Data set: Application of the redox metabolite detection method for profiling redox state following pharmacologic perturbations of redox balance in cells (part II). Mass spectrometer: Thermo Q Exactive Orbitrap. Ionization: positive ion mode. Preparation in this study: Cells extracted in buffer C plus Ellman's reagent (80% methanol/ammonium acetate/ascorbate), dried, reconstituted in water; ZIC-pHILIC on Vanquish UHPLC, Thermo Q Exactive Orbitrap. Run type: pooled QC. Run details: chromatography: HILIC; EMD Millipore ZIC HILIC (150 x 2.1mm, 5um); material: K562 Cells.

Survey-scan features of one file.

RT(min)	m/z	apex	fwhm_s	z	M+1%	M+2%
0.09	74.092	1.4e5	9	-	-	-
0.12	74.113	2.0e5	7	-	-	-
0.22	758.219	5.2e4	52	-	-	-
0.27	144.927	6.2e5	21	-	-	-
0.29	128.070	5.4e4	68	-	-	-
0.34	223.063	6.3e4	38	-	-	-
0.42	74.080	1.8e5	39	-	-	-
0.44	229.235	5.9e4	20	-	-	-
0.44	149.013	5.0e4	45	-	-	-
0.52	290.884	1.4e5	51	-	-	-
0.52	252.025	6.3e4	53	-	-	-
0.52	215.076	4.9e4	41	-	-	-
0.54	74.113	1.6e5	45	-	-	-
0.67	256.058	5.1e4	48	-	-	-
0.74	117.091	4.9e4	51	-	-	-
0.77	161.107	4.8e4	39	-	-	-
0.79	200.164	5.0e4	44	-	-	-
0.82	74.114	1.2e5	23	-	-	-
0.82	157.170	6.4e4	42	-	-	-
0.84	146.980	1.8e5	81	-	-	-
0.89	144.982	3.6e5	90	-	-	-
0.94	74.079	1.4e5	31	-	-	-
1.06	162.907	1.6e5	40	-	-	-
1.06	200.863	8.2e4	40	-	-	-
1.10	184.889	2.5e5	44	-	-	-
1.10	224.881	1.4e5	42	-	-	-
1.10	240.855	7.6e4	42	-	-	-
1.10	373.994	5.1e4	34	-	-	-
1.17	146.165	1.1e6	69	-	-	-
1.21	257.152	5.8e4	20	-	-	-
1.21	76.103	5.3e4	9	-	-	-
1.25	306.826	5.1e4	20	-	-	-
1.25	162.149	5.0e4	13	-	-	-
1.25	117.091	4.8e4	26	-	-	-
1.28	74.102	6.0e4	15	-	-	-
1.36	237.196	6.0e5	55	-	-	-
1.36	410.185	4.9e4	20	-	-	-
1.39	74.098	3.4e5	17	-	-	-
1.39	74.113	9.5e4	15	-	-	-
1.46	250.188	5.4e4	22	-	-	-
1.46	212.106	5.0e4	15	-	-	-
1.50	362.023	7.7e4	26	-	-	-
1.50	738.622	5.8e4	28	-	-	-
1.50	184.920	5.0e4	20	-	-	-
1.65	685.201	1.2e6	9	-	-	-
1.65	538.518	1.0e6	9	-	-	-
1.65	589.195	1.0e6	9	-	-	-
1.65	878.596	1.0e6	17	-	-	-
1.65	880.582	9.6e5	11	-	-	-
1.65	856.636	9.2e5	9	-	-	-
1.65	740.521	8.6e5	21	-	-	-
1.65	632.726	8.6e5	9	-	-	-
1.65	875.649	6.6e5	9	-	-	-
1.65	857.584	6.0e5	9	-	-	-
1.65	96.068	5.1e5	9	-	-	-
1.65	77.947	4.6e5	11	-	-	-
1.68	764.555	1.2e6	13	-	-	-
1.68	742.535	1.1e6	11	-	-	-
1.68	225.184	1.1e6	11	-	-	-
1.68	536.164	1.1e6	11	-	-	-
1.68	860.612	1.0e6	13	1	58	-
1.68	805.505	1.0e6	9	-	-	-
1.68	777.510	9.7e5	11	-	-	-
1.68	778.537	9.2e5	15	-	-	-
1.68	89.950	8.8e5	9	-	-	-
1.68	830.565	8.2e5	13	-	-	-
1.68	89.841	7.4e5	11	-	-	-
1.68	89.949	7.3e5	11	-	-	-
1.68	858.593	6.8e5	9	-	-	-
1.68	799.599	6.5e5	17	-	-	-
1.68	797.620	6.5e5	17	-	-	-
1.68	89.842	6.4e5	15	-	-	-
1.68	700.568	6.0e5	13	-	-	-
1.68	801.617	5.8e5	21	-	-	-
1.68	796.580	5.7e5	15	-	-	-
1.68	80.095	5.4e5	9	-	-	-
1.68	700.525	5.2e5	15	-	-	-
1.68	89.617	4.5e5	11	-	-	-
1.68	94.505	4.4e5	13	-	-	-
1.68	87.174	4.2e5	11	-	-	-
1.68	94.507	3.9e5	11	-	-	-
1.72	81.504	1.2e6	19	-	-	-
1.72	856.580	9.5e5	15	-	-	-
1.72	84.396	9.1e5	19	-	-	-
1.72	82.954	4.9e5	15	-	-	-
1.72	86.950	4.6e5	11	-	-	-
1.72	82.730	3.7e5	11	-	-	-
1.72	78.279	3.7e5	8	-	-	-
1.72	81.616	3.6e5	13	-	-	-
1.75	689.556	1.0e6	21	-	-	-
1.75	840.643	9.9e5	13	-	-	-
1.75	812.669	9.6e5	30	-	-	-
1.75	78.503	9.4e5	19	-	-	-
1.75	692.520	9.1e5	17	-	-	-
1.75	842.659	8.6e5	32	-	-	-
1.75	664.525	8.4e5	15	-	-	-
1.75	84.730	7.9e5	19	-	-	-
1.75	84.732	7.9e5	21	-	-	-
1.75	78.502	7.5e5	21	-	-	-
1.75	690.504	7.5e5	23	-	-	-
